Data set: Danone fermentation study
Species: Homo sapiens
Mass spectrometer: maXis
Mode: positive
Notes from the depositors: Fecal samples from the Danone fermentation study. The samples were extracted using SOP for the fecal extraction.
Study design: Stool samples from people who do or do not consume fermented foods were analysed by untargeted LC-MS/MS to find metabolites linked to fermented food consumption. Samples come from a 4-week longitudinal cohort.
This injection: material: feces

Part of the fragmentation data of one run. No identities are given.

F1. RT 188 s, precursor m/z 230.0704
105.0335  537, 106.0350  48, 149.0598  193, 150.0646  92, 160.9912  66
163.0277  84, 179.0027  108, 181.0396  54, 197.0128  262, 207.0518  29
212.0974  37, 215.0231  296, 225.0641  77, 230.0703  1000

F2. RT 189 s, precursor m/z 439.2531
89.0598  206, 133.0856  195, 134.0921  31, 144.0746  64, 155.1018  36
166.0891  99, 177.1116  70, 188.1048  67, 221.1381  25, 230.0720  22
232.1259  33, 233.0794  1000, 395.7583  21, 437.2518  33

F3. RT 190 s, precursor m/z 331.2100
105.0316  74, 149.0597  937, 150.0621  46, 184.0742  41, 215.0219  34
230.0723  35, 233.1280  54, 240.0936  64, 255.1138  233, 283.1130  55
301.1210  367, 329.1412  38, 329.1890  64, 331.2082  1000

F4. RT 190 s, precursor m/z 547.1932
233.0779  161, 337.1051  1000, 338.1095  197, 339.1169  42

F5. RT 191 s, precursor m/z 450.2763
80.0557  116, 89.0602  1000, 102.0671  79, 124.0790  136, 133.0856  842
146.0935  78, 155.0985  431, 168.1058  103, 177.1118  346, 178.1189  126
190.1202  70, 199.1231  120, 221.1398  204, 243.1483  115

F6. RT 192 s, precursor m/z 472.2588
89.0626  87, 133.0867  110, 166.0918  120, 188.1023  101, 210.1175  64
233.0744  119, 254.1433  77, 439.4677  40, 461.2710  92, 461.7771  96
469.2491  106, 469.7496  105, 470.2529  115, 472.2590  1000

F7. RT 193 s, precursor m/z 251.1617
121.1021  50, 122.0972  29, 151.1072  34, 190.0794  33, 193.0934  34
197.0131  34, 205.0240  29, 205.1714  39, 229.1110  36, 235.1867  39
236.1001  32, 238.0239  29, 247.0812  33, 251.1620  1000

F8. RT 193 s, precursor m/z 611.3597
89.0594  469, 133.0842  682, 177.1145  693, 187.1451  237, 323.0946  230
331.1773  253, 399.0737  240, 431.0782  257, 447.1065  1000, 448.1096  392
592.4005  328, 596.3949  797, 608.3159  307, 609.1507  351

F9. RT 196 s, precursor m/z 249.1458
111.0673  60, 121.1001  52, 136.0765  58, 150.9882  69, 154.9939  63
165.0928  63, 184.1335  93, 197.0103  127, 203.1438  63, 215.0235  131
216.0984  69, 221.0729  80, 231.1195  75, 249.1465  1000

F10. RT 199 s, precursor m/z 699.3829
87.0455  59, 89.0601  166, 133.0850  199, 287.1547  62, 437.2308  93
536.3486  48, 688.3875  281, 688.8946  79, 696.3648  204, 696.8734  323
697.2896  63, 697.3825  135, 697.8577  50, 699.3835  1000

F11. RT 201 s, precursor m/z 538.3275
87.0423  154, 89.0589  638, 111.0739  149, 124.0835  137, 131.0715  222
133.0853  1000, 149.0986  144, 155.0984  449, 177.1139  948, 199.1236  347
221.1384  503, 246.0442  173, 337.1070  184, 536.2972  140

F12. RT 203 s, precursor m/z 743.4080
83.0505  93, 89.0588  199, 133.0889  156, 177.0563  102, 177.1128  114
377.1994  83, 437.2191  83, 732.4170  123, 732.9166  278, 733.4178  86
740.3950  329, 740.9173  329, 741.4325  164, 743.4045  1000

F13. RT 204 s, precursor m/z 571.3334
89.0601  633, 133.0871  1000, 134.0905  288, 166.0906  273, 177.1134  451
184.0750  223, 188.1034  671, 210.1149  282, 221.1431  310, 232.1319  226
243.1552  414, 254.1451  382, 263.1671  251, 365.1338  527

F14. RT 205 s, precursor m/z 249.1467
81.0691  103, 116.0633  64, 121.0657  67, 131.0817  75, 140.0254  100
165.0626  75, 175.1080  87, 186.9307  57, 193.1257  59, 207.1087  72
224.1639  72, 231.0645  67, 247.0852  67, 249.1470  1000

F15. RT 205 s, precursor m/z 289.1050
86.0115  58, 123.0799  86, 149.0574  65, 159.0759  56, 166.0899  144
184.0772  58, 194.1158  65, 231.0653  150, 232.0539  58, 244.1879  68
265.0991  76, 270.1495  70, 273.1955  68, 289.1039  1000

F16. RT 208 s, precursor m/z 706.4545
123.0516  14, 167.0709  23, 173.0950  15, 319.1898  19, 325.1459  16
331.1798  14, 338.1341  14, 344.1552  15, 365.1304  34, 499.2051  14
560.3971  35, 631.2158  17, 704.4532  22, 706.4520  1000

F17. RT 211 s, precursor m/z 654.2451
133.0861  20, 278.0759  26, 292.0977  73, 304.0991  31, 306.0749  50
320.0925  118, 321.0996  154, 322.0995  22, 336.1239  1000, 337.1087  315
338.1111  82, 339.1240  21, 654.2457  211

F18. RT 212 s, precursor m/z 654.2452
278.0817  34, 292.0978  104, 320.0928  141, 321.0998  136, 322.1052  30
336.0787  33, 336.1244  1000, 337.1056  688, 338.0746  31, 338.1109  161
339.1166  39, 430.3297  35, 651.2897  27, 654.2438  242

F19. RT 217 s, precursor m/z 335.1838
149.0589  124, 150.0622  161, 275.0930  88, 278.0824  501, 279.0862  125
292.0982  567, 293.1029  162, 304.0995  257, 306.0749  349, 320.0933  818
321.0997  898, 322.1039  131, 333.1634  84, 335.1830  1000

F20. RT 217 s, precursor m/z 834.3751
81.0346  34, 126.0935  40, 180.1027  1000, 181.1055  93, 182.1042  41
273.1461  52, 305.1859  202, 306.1855  95, 391.2150  37, 530.1949  157
531.1989  55, 532.2001  41, 566.3174  53, 834.3782  98

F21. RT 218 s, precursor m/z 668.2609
278.0794  35, 292.0959  66, 304.0986  47, 306.0736  49, 320.0926  79
321.1010  140, 322.1053  23, 323.1049  34, 334.1046  21, 336.1232  1000
337.1265  261, 338.1318  29, 351.2190  22, 668.2589  426

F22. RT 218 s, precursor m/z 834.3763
89.0576  66, 95.0507  48, 121.0310  59, 126.0906  52, 171.1143  50
180.1019  1000, 181.1065  185, 191.1192  40, 305.1873  199, 306.1922  46
459.8851  46, 530.2042  208, 531.2006  88, 834.3804  202

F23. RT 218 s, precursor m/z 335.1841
149.0590  145, 150.0639  105, 275.0976  93, 278.0809  413, 279.0846  72
291.0832  70, 292.0962  689, 304.1006  97, 306.0749  264, 318.0754  117
320.0894  937, 321.0998  675, 322.1078  126, 335.1822  1000

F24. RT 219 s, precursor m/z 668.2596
278.0821  25, 292.0977  68, 306.0757  71, 320.0914  102, 321.0984  150
322.1004  44, 336.1227  1000, 337.1286  233, 338.1298  33, 668.2609  450

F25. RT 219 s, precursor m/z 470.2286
175.1075  52, 175.1481  71, 187.1474  46, 201.1605  54, 213.1012  46
266.1035  52, 317.1428  55, 327.1323  66, 345.1074  58, 345.1447  1000
346.1534  91, 467.2561  68, 468.2541  48, 470.2275  229

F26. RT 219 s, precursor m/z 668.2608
278.0818  38, 292.0975  111, 293.1006  25, 304.0966  27, 306.0761  44
320.0917  105, 321.0995  184, 322.1057  24, 336.1241  1000, 337.1273  230
338.1267  51, 668.2607  372

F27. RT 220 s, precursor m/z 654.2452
235.1048  20, 278.0778  38, 292.0987  98, 293.0999  28, 306.0735  41
320.0917  151, 321.0990  156, 322.1049  46, 336.1237  1000, 337.1053  790
338.1127  158, 339.1111  58, 651.3741  21, 654.2449  272

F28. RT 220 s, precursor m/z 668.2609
278.0821  21, 292.0957  93, 304.0930  27, 306.0782  57, 320.0920  145
321.0994  151, 322.1037  34, 336.1233  1000, 337.1255  183, 338.1332  25
668.2596  335

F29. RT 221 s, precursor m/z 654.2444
89.0665  26, 191.0805  25, 275.0933  33, 292.0947  30, 306.0756  30
320.0933  45, 321.0957  59, 322.1052  36, 336.1222  518, 337.0467  42
337.1041  1000, 338.1090  182, 651.2076  27, 654.2449  103

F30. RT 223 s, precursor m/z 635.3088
269.0473  225, 279.1152  191, 297.1236  242, 337.1208  365, 339.1324  695
340.1379  282, 351.2151  177, 371.1599  256, 462.2077  248, 478.2045  248
603.2807  1000, 604.2876  627, 633.2717  179, 635.3176  467

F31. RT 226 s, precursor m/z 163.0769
91.0528  27, 97.9886  13, 104.9796  18, 105.0325  578, 105.0706  12
106.0368  52, 117.9794  12, 128.0510  21, 133.0619  15, 145.0680  19
149.0570  17, 163.0752  1000

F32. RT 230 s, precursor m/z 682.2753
291.0919  49, 292.0965  152, 320.0948  183, 321.1010  203, 336.1210  1000
337.1095  348, 338.1081  69, 365.0986  60, 365.1355  516, 365.2011  59
366.1367  120, 367.1383  60, 367.1802  73, 682.2773  307

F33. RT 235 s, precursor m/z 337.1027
151.1277  13, 253.0099  14, 271.0257  14, 278.0782  20, 292.0939  42
304.0871  21, 306.0771  34, 311.0446  14, 320.0904  67, 321.0947  45
322.1018  16, 335.1875  21, 335.2159  17, 337.1058  1000

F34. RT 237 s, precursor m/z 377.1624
105.0338  31, 160.9902  32, 179.0033  35, 197.0129  80, 197.0826  36
206.0903  24, 215.0233  98, 258.1018  1000, 259.1052  39, 277.0750  20
295.0860  76, 313.0959  35

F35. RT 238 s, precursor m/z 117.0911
115.9650  635, 116.0708  1000, 116.1074  308, 116.9714  789

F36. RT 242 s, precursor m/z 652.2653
292.0984  74, 304.0977  21, 306.0742  68, 320.0925  103, 321.1001  148
322.1028  22, 336.1236  1000, 337.0647  23, 337.1125  274, 338.1082  48
650.2471  55, 652.2681  26

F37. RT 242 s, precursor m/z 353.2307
99.0777  28, 108.0893  27, 175.0761  38, 175.1108  53, 187.1407  26
195.2110  26, 233.1562  26, 258.1013  29, 261.1859  29, 294.2043  29
324.2380  27, 335.2286  29, 351.2147  135, 353.2279  1000

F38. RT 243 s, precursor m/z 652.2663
261.0899  21, 278.0794  24, 292.0983  88, 306.0773  71, 320.0923  87
321.0999  146, 322.1028  30, 336.1234  1000, 337.1092  515, 338.1100  99
339.1042  24, 650.2411  48, 652.2662  64

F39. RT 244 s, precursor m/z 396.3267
135.0752  9, 137.1009  9, 164.1449  12, 166.1582  10, 167.1652  10
171.1153  14, 189.1273  16, 197.0135  9, 377.2794  22, 378.2765  14
380.2947  12, 394.1654  11, 394.2241  13, 396.3279  1000

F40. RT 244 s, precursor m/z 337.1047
133.1002  11, 250.8455  12, 278.0826  12, 279.0818  14, 292.0933  36
304.0912  14, 305.0911  11, 306.0758  47, 320.0092  12, 320.0916  63
321.1025  39, 322.0965  22, 335.2235  58, 337.1047  1000

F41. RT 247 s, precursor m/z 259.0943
259.0288  7, 259.0944  1000

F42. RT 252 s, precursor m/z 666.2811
292.0965  61, 304.0999  24, 306.0761  59, 320.0935  90, 321.0968  122
336.0551  21, 336.1227  1000, 337.1270  238, 338.1253  22, 666.2776  34

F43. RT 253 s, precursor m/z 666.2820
292.0969  49, 306.0778  46, 320.0944  57, 321.1001  114, 322.1039  25
336.1241  1000, 337.1262  203, 338.1311  22, 666.2827  52

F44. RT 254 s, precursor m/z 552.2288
395.2299  198, 413.2364  487, 414.2384  133, 431.2488  141, 447.2473  127
493.1963  143, 511.2085  228, 527.2046  130, 529.2120  1000, 530.2192  221
532.2357  75, 547.2257  233, 549.3186  90, 549.3636  91

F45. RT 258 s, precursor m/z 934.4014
85.0296  121, 116.0677  366, 129.0702  111, 135.1187  101, 136.0723  263
237.1232  316, 265.1167  125, 320.0864  180, 321.0963  198, 333.2144  121
336.1226  1000, 337.1250  403, 908.4781  99, 934.4032  397

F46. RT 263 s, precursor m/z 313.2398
81.0686  31, 105.0348  127, 149.0598  1000, 150.0671  41, 167.0959  27
245.1507  27, 247.2050  30, 275.2036  54, 277.2211  67, 279.2281  29
293.2143  46, 295.2299  107, 297.1723  31, 313.2413  29

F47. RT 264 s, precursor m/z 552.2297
337.1078  101, 395.2202  198, 413.2393  493, 414.2415  225, 431.2432  342
493.1945  228, 511.2031  483, 512.2053  216, 529.2145  1000, 530.2197  218
531.2139  136, 547.2191  271, 549.3306  123, 549.3725  125

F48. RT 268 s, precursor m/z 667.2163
145.1044  63, 183.1091  67, 315.1219  59, 337.0661  64, 337.1029  477
338.0980  125, 351.2036  63, 353.0988  1000, 353.2322  76, 354.1028  186
355.2047  72, 361.1918  56, 592.3445  56, 665.3589  63

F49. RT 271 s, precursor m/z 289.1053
106.0379  70, 109.0929  62, 123.0442  107, 135.1160  60, 159.1159  55
189.1702  79, 192.1037  100, 202.9108  55, 215.0248  60, 266.9291  58
267.0763  66, 268.1621  64, 285.0667  60, 289.1040  1000

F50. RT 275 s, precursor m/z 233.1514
105.0307  52, 141.0912  105, 168.0746  85, 186.0038  72, 193.0596  102
197.0141  62, 204.0200  125, 209.0547  85, 210.1000  118, 215.0277  75
215.1936  115, 216.0309  59, 233.1505  1000

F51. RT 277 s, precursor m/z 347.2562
81.0712  55, 85.0270  54, 89.0618  47, 133.1058  49, 237.0830  50
286.1854  52, 287.0145  94, 287.0980  49, 293.6765  52, 296.1208  54
316.1185  49, 321.0975  50, 345.2300  119, 347.2552  1000

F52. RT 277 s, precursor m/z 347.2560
147.0551  78, 148.0862  68, 170.0599  70, 173.0711  109, 184.0765  118
186.0619  68, 219.0749  90, 284.1987  177, 285.2019  144, 298.1464  84
329.1761  78, 345.1642  81, 345.2158  673, 347.2557  1000

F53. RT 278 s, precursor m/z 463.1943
233.0815  43, 278.0822  41, 292.0998  55, 297.1273  83, 298.1263  45
299.1351  41, 320.0900  53, 321.0969  72, 336.1245  168, 337.1224  136
415.6886  39, 461.2073  60, 461.2860  52, 463.1942  1000

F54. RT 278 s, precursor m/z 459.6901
209.1075  43, 269.1274  49, 278.0818  83, 292.0973  114, 297.1227  354
298.1277  101, 304.0992  72, 306.0756  70, 320.0917  203, 321.0985  188
336.1236  1000, 337.1294  173, 338.1294  48, 459.6877  93

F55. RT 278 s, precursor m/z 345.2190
105.0334  202, 137.0275  110, 146.0593  186, 147.0557  134, 149.0585  127
163.0759  829, 164.0779  127, 184.0752  218, 185.0732  282, 206.0732  124
219.0777  239, 284.2003  129, 285.1957  453, 345.2207  1000

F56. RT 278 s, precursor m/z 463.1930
278.0829  140, 292.0981  209, 297.1247  321, 298.1302  123, 306.0763  57
320.0900  125, 321.0990  253, 322.1044  71, 336.1234  659, 337.1256  422
338.1323  97, 347.1134  96, 460.6894  61, 463.1960  1000

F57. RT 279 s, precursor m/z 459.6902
201.1636  37, 269.1275  31, 278.0835  50, 292.0972  83, 293.1010  37
297.1233  202, 298.1272  42, 304.0984  43, 306.0747  34, 320.0928  119
321.0997  112, 336.1239  1000, 337.1267  206, 459.6903  120

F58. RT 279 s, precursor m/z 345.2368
94.0330  78, 105.0317  274, 106.0356  130, 146.0619  116, 163.0750  1000
164.0797  284, 181.0467  91, 187.0878  86, 189.0682  72, 223.1193  72
284.2001  76, 285.1945  139, 328.1951  74, 345.2360  537

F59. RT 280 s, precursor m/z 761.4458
177.1659  15, 201.1642  16, 305.0908  38, 313.2505  17, 314.2485  18
439.3600  20, 531.2531  24, 629.4102  16, 758.4331  80, 758.9490  50
759.4354  22, 759.4854  18, 759.9305  19, 761.4438  1000

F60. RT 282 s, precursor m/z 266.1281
126.9706  220, 133.0630  325, 140.0084  246, 145.0863  340, 149.0084  361
154.0005  361, 163.0068  854, 182.0343  1000, 191.0386  565, 219.0517  487
235.1285  225, 237.0677  665, 238.1078  241, 246.1716  241

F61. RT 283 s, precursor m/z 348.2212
109.1046  193, 125.0951  141, 129.0903  161, 153.1303  185, 191.1818  318
209.1907  727, 210.1884  141, 213.1707  146, 227.2025  341, 302.2112  133
314.1915  138, 331.1902  659, 333.1826  185, 348.2196  1000

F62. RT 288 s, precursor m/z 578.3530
119.0860  142, 163.1504  147, 213.1118  280, 227.1250  370, 261.1130  606
262.1131  258, 337.1071  1000, 338.1080  358, 365.1356  329, 366.1326  147
401.2128  161, 543.3217  211, 544.3177  185, 575.3182  294

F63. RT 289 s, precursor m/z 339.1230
117.0322  26, 119.0488  44, 121.0615  27, 145.0289  53, 147.0445  238
148.0477  29, 177.0560  223, 223.0770  56, 224.0808  35, 255.1029  144
256.1042  30, 337.1053  1000, 337.2394  39, 339.1213  281

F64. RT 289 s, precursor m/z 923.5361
247.9334  32, 321.9326  32, 453.9429  22, 677.9830  68, 789.9876  87
922.0071  1000, 923.5319  150

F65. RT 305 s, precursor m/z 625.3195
157.0942  25, 211.0955  46, 227.1272  47, 235.0985  24, 274.9362  25
409.2350  26, 426.0410  25, 437.2178  113, 438.2300  64, 622.0403  34
622.3565  26, 622.4446  26, 623.3484  86, 625.3235  1000

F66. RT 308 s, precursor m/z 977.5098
206.0823  35, 336.1295  29, 377.0988  34, 456.3543  32, 510.3260  35
523.1536  103, 851.4401  53, 852.4673  28, 895.4372  91, 896.4326  51
959.5072  34, 974.6276  28, 974.9902  30, 977.5104  1000

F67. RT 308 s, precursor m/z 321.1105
83.0482  34, 101.0205  22, 135.1135  18, 137.1019  22, 143.1064  29
145.0847  33, 167.0365  23, 194.0981  22, 217.1930  26, 303.1594  19
319.1566  25, 319.1904  29, 319.3061  26, 321.1095  1000

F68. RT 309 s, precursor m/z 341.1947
95.0501  43, 95.0846  44, 105.0340  129, 163.0762  644, 171.1230  45
173.1298  49, 195.1000  47, 241.1960  43, 301.2150  66, 302.2221  49
323.3918  40, 339.1101  62, 339.2471  82, 341.1932  1000

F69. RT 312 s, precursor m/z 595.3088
95.0942  44, 109.1114  47, 265.1403  60, 267.1511  84, 311.1270  103
386.2511  46, 407.2099  96, 408.2072  47, 437.2051  62, 443.2639  41
493.6776  44, 592.4238  58, 593.3293  156, 595.3113  1000

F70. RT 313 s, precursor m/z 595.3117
125.0927  60, 157.0838  43, 184.0784  48, 306.1623  46, 337.1177  70
357.2828  77, 358.2840  49, 407.2082  126, 423.1950  103, 427.2354  49
576.0772  43, 577.3885  44, 593.3412  154, 595.3074  1000

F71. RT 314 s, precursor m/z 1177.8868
215.1799  25, 339.2692  64, 357.2797  1000, 358.2828  252, 359.2860  33
375.2896  131, 376.2938  31, 785.5934  413, 786.5973  225, 787.6011  58

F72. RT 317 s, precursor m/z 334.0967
105.0336  117, 149.0599  1000, 150.0633  128, 197.0129  25, 215.0229  34
334.0976  209

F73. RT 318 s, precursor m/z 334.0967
105.0335  121, 149.0599  1000, 150.0631  127, 197.0128  24, 215.0227  34
334.0975  231

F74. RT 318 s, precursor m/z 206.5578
105.0341  1000, 105.1093  59, 122.0977  56, 148.0873  82, 149.0917  61
160.8769  101, 165.1162  174, 166.0957  96, 168.9937  155, 178.9990  94
195.0473  146, 197.0065  157, 198.0210  92, 204.0575  188

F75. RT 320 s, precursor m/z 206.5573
105.0339  1000, 106.0371  93, 117.0010  100, 123.0464  54, 138.0684  63
151.9836  56, 160.9868  56, 165.1145  56, 166.1035  85, 179.0000  258
195.0516  65, 197.0140  265, 198.0190  89, 204.0536  351

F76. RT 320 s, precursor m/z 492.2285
105.0329  82, 149.0603  195, 160.9929  24, 179.0021  47, 184.0743  26
197.0111  60, 215.0240  82, 334.0970  1000, 335.1005  110, 371.0817  32
389.0892  28, 475.1053  86, 476.1120  25

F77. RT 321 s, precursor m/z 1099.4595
283.1220  42, 537.2944  72, 559.2719  61, 619.3055  40, 679.3107  45
799.3519  56, 859.3665  63, 919.3898  78, 979.4088  55, 980.4081  51
1039.4359  121, 1040.4391  81, 1095.5283  42, 1099.4619  1000

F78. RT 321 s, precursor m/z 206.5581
88.0025  86, 95.0518  80, 95.0864  86, 105.0338  1000, 106.0389  124
117.0038  175, 148.0878  144, 149.1410  101, 165.1173  388, 168.9942  236
178.1133  124, 195.0482  471, 197.0107  405, 204.0555  121

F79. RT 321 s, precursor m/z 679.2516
126.0248  22, 249.1497  22, 263.2406  24, 281.2502  20, 334.0956  27
337.1039  470, 338.1062  90, 363.1287  48, 364.1201  22, 365.1370  1000
365.2291  35, 366.1409  194, 464.2841  22, 677.4498  51

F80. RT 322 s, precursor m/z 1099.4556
179.0890  57, 357.2194  58, 417.2500  47, 418.2432  49, 477.2634  79
859.3718  46, 860.3849  56, 919.3852  86, 920.3903  53, 979.4134  67
980.4378  60, 1039.4365  131, 1041.4404  45, 1099.4559  1000

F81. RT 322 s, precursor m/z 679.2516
177.0551  46, 191.1790  24, 337.1048  452, 338.1057  87, 339.1110  28
361.2267  21, 363.1213  56, 365.1376  1000, 365.2272  40, 366.1386  191
367.1269  28, 367.1467  32, 455.3491  29, 677.4688  22

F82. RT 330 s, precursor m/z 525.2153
149.0591  215, 163.0822  253, 165.1013  274, 191.0740  220, 261.1112  1000
305.1065  667, 306.1036  253, 385.2196  253, 403.1794  349, 409.1256  532
443.3315  242, 463.3500  220, 470.3299  242, 511.3347  285

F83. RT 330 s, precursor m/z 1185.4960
207.1072  43, 225.1341  34, 503.2812  43, 765.3436  52, 885.3934  56
945.4075  45, 946.4333  36, 1005.4342  99, 1065.4558  110, 1066.4637  71
1067.4470  36, 1125.4700  240, 1126.4666  64, 1185.4954  1000

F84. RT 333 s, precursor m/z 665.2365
337.1046  467, 338.1060  98, 351.1207  1000, 352.1236  231, 353.1267  24

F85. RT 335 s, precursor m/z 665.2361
337.1053  836, 338.1073  168, 351.1200  1000, 352.1245  273, 353.1259  31

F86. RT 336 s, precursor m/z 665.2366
337.1053  814, 338.1099  144, 351.1211  1000, 352.1248  226, 353.1277  34
663.4229  33

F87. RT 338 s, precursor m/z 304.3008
91.0557  441, 97.0656  71, 109.0700  59, 121.1040  59, 159.1153  69
168.1174  95, 205.1102  65, 212.2366  257, 255.2875  69, 283.0211  63
284.3008  117, 287.1362  69, 302.3024  128, 304.3020  1000

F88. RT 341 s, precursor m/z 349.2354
83.0479  37, 105.0375  42, 149.0572  42, 159.1202  45, 163.0526  39
163.0798  74, 210.1570  34, 215.0232  32, 218.1313  33, 224.0172  32
295.0963  32, 307.0935  121, 347.2183  64, 349.2322  1000

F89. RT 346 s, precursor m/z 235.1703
107.0749  71, 109.1033  59, 136.0788  64, 151.0696  84, 154.9428  69
157.0905  77, 163.1527  87, 179.0777  64, 179.1066  367, 179.9187  79
181.0827  56, 185.0508  61, 205.1529  54, 235.1675  1000

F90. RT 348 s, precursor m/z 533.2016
105.0335  134, 163.0749  122, 197.0126  32, 215.0241  29, 362.1286  1000
363.1316  87, 503.1381  182, 504.1410  73

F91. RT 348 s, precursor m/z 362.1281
105.0333  255, 163.0757  1000, 164.0791  174, 197.0115  25, 215.0244  21
362.1285  122
